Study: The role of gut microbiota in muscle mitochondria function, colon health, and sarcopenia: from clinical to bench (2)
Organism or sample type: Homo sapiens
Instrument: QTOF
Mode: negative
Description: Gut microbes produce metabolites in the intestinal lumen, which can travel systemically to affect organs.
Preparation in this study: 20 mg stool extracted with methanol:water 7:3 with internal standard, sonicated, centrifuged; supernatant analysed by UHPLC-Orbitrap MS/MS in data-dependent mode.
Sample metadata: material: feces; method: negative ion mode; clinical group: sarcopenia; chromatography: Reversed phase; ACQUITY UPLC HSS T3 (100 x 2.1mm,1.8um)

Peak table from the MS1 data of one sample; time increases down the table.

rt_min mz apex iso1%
0.18 379.920 2.5e2 -
0.23 605.885 2.5e2 -
0.23 103.977 3.3e2 -
0.37 103.977 2.8e2 -
0.40 96.959 3.0e2 -
0.53 103.977 2.8e2 -
0.58 197.962 3.1e2 -
0.58 155.977 3.0e2 -
0.60 605.884 3.1e2 -
0.68 501.025 1.7e3 -
0.68 399.005 9.3e2 -
0.68 290.083 6.9e2 -
0.68 329.020 6.1e2 -
0.68 159.015 5.4e2 -
0.69 61.989 1.2e3 -
0.69 291.989 1.1e3 -
0.69 583.025 9.6e2 -
0.69 130.943 9.3e2 -
0.69 599.003 8.5e2 -
0.69 445.098 7.0e2 -
0.69 254.997 6.5e2 -
0.69 387.108 2.9e2 -
0.70 425.039 1.6e3 44
0.70 318.051 1.1e3 -
0.70 303.087 9.2e2 -
0.70 681.001 8.5e2 -
0.70 286.003 6.6e2 -
0.70 609.101 5.8e2 -
0.70 173.962 4.2e2 -
0.70 303.974 3.3e2 -
0.71 620.994 1.4e3 -
0.71 227.101 1.3e3 -
0.71 301.977 1.3e3 -
0.71 365.031 1.0e3 -
0.71 625.074 9.0e2 57
0.71 159.966 9.0e2 -
0.71 143.991 8.9e2 -
0.71 399.954 7.5e2 -
0.71 314.979 6.8e2 -
0.71 554.966 6.6e2 -
0.71 527.098 5.7e2 -
0.71 273.094 5.0e2 -
0.71 363.010 3.3e2 -
0.72 636.967 1.7e3 -
0.72 494.955 1.6e3 -
0.72 369.112 1.4e3 -
0.72 276.928 1.3e3 -
0.72 98.957 9.5e2 -
0.72 134.961 8.7e2 -
0.72 194.928 8.5e2 -
0.72 483.063 8.0e2 -
0.72 180.948 5.8e2 -
0.72 467.090 5.6e2 -
0.72 260.953 5.4e2 -
0.72 981.014 4.6e2 -
0.72 352.974 4.5e2 -
0.72 161.011 3.9e2 -
0.72 79.958 1.6e3 -
0.72 307.151 7.6e2 -
0.72 246.048 7.4e2 -
0.72 132.947 5.7e2 -
0.72 311.998 4.9e2 -
0.72 187.010 4.5e2 -
0.73 104.036 1.8e3 -
0.73 186.026 9.4e2 -
0.73 214.048 9.2e2 -
0.73 116.973 6.7e2 -
0.73 169.986 5.4e2 -
0.73 135.921 4.8e2 -
0.74 145.063 1.8e3 -
0.74 189.976 1.2e3 -
0.74 108.902 1.1e3 -
0.74 168.028 9.3e2 -
0.74 317.038 9.1e2 -
0.74 339.008 8.9e2 -
0.74 243.018 6.6e2 -
0.74 110.984 3.6e2 -
0.75 185.022 1.8e3 -
0.75 152.937 1.3e3 -
0.75 379.083 1.3e3 -
0.75 245.043 1.2e3 -
0.75 353.024 1.1e3 -
0.75 110.900 1.1e3 -
0.75 80.966 1.1e3 -
0.75 539.137 9.5e2 -
0.75 227.023 7.7e2 -
0.75 78.959 6.3e2 -
0.75 194.956 5.9e2 -
0.75 167.002 5.5e2 -
0.75 124.007 4.5e2 -
0.76 318.992 1.8e3 -
0.76 192.958 1.5e3 -
0.77 403.057 1.3e3 -
0.77 370.047 9.9e2 -
0.77 229.999 8.6e2 -
0.77 386.026 8.4e2 -
0.77 501.026 7.8e2 -
0.77 342.053 7.2e2 -
0.77 334.969 7.1e2 -
0.77 414.076 1.3e3 -
0.77 328.029 1.3e3 -
0.77 326.013 1.2e3 -
0.77 316.100 1.2e3 -
0.77 246.030 1.1e3 -
0.77 200.042 1.0e3 -
0.77 423.990 7.2e2 -
0.77 425.039 7.2e2 -
0.77 341.991 7.0e2 -
0.77 303.087 6.5e2 -
0.77 262.074 6.4e2 -
0.77 220.996 5.7e2 -
0.77 312.054 5.4e2 -
0.77 468.024 5.0e2 -
0.77 401.128 4.8e2 -
0.77 325.160 4.8e2 -
0.77 472.968 4.7e2 -
0.77 287.075 4.5e2 -
0.77 416.075 3.9e2 -
0.77 142.006 3.7e2 -
0.78 523.015 1.5e3 -
0.78 385.086 1.3e3 -
0.78 412.956 1.2e3 -
0.78 281.977 8.5e2 -
0.78 383.004 7.8e2 -
0.78 236.992 7.4e2 -
0.78 272.064 7.0e2 -
0.78 186.020 6.2e2 -
0.78 238.984 6.2e2 -
0.78 170.043 5.5e2 -
0.78 399.066 5.5e2 -
0.78 426.005 4.9e2 -
0.78 365.030 4.8e2 -
0.78 696.978 4.7e2 -
0.78 369.113 4.6e2 -
0.78 143.021 4.0e2 -
0.78 132.086 3.3e2 -
0.78 241.074 3.2e2 -
0.78 400.084 3.0e2 -
0.79 243.075 1.2e3 -
0.79 187.009 9.8e2 -
0.79 336.965 4.6e2 -
0.79 499.104 4.0e2 -
0.80 223.138 7.7e2 -
0.80 212.033 6.1e2 -
0.80 243.036 5.0e2 -
0.81 244.166 1.7e3 -
0.81 154.062 1.4e3 -
0.81 503.160 7.5e2 -
0.81 272.044 5.7e2 -
0.81 219.098 2.9e2 -
0.82 149.046 1.7e3 -
0.82 100.041 1.5e3 -
0.82 341.108 1.0e3 -
0.82 193.072 7.4e2 -
0.82 253.092 6.0e2 -
0.82 287.131 5.6e2 -
0.82 83.014 5.5e2 -
0.82 296.135 1.8e3 -
0.82 68.996 1.6e3 -
0.82 337.161 1.1e3 -
0.82 203.104 1.1e3 -
0.82 139.051 1.0e3 -
0.82 274.103 9.3e2 -
0.82 185.093 8.7e2 -
0.82 201.089 7.6e2 -
0.82 171.077 7.3e2 -
0.82 220.082 6.9e2 -
0.82 189.035 6.5e2 -
0.82 334.074 6.2e2 -
0.82 225.099 6.0e2 -
0.82 230.114 5.6e2 -
0.82 209.066 5.5e2 -
0.82 300.125 5.5e2 -
0.82 164.039 5.4e2 -
0.82 488.162 5.1e2 -
0.82 189.088 4.9e2 -
0.82 665.212 4.2e2 -
0.82 307.150 4.0e2 -
0.82 198.076 3.9e2 -
0.82 305.134 3.9e2 -
0.82 258.145 3.9e2 -
0.82 112.051 3.7e2 -
0.83 103.040 1.3e3 -
0.83 158.046 1.3e3 -
0.83 221.067 1.3e3 -
0.83 132.066 1.3e3 -
0.83 187.068 1.2e3 -
0.83 73.030 1.2e3 -
0.83 122.025 1.1e3 -
0.83 170.094 1.1e3 -
0.83 131.035 1.1e3 -
0.83 231.098 1.1e3 -
0.83 130.051 1.0e3 -
0.83 288.119 9.4e2 -
0.83 318.130 7.9e2 -
0.83 210.087 7.3e2 -
0.83 349.124 6.8e2 -
0.83 243.098 6.0e2 -
0.83 317.145 5.6e2 -
0.83 136.992 5.2e2 -
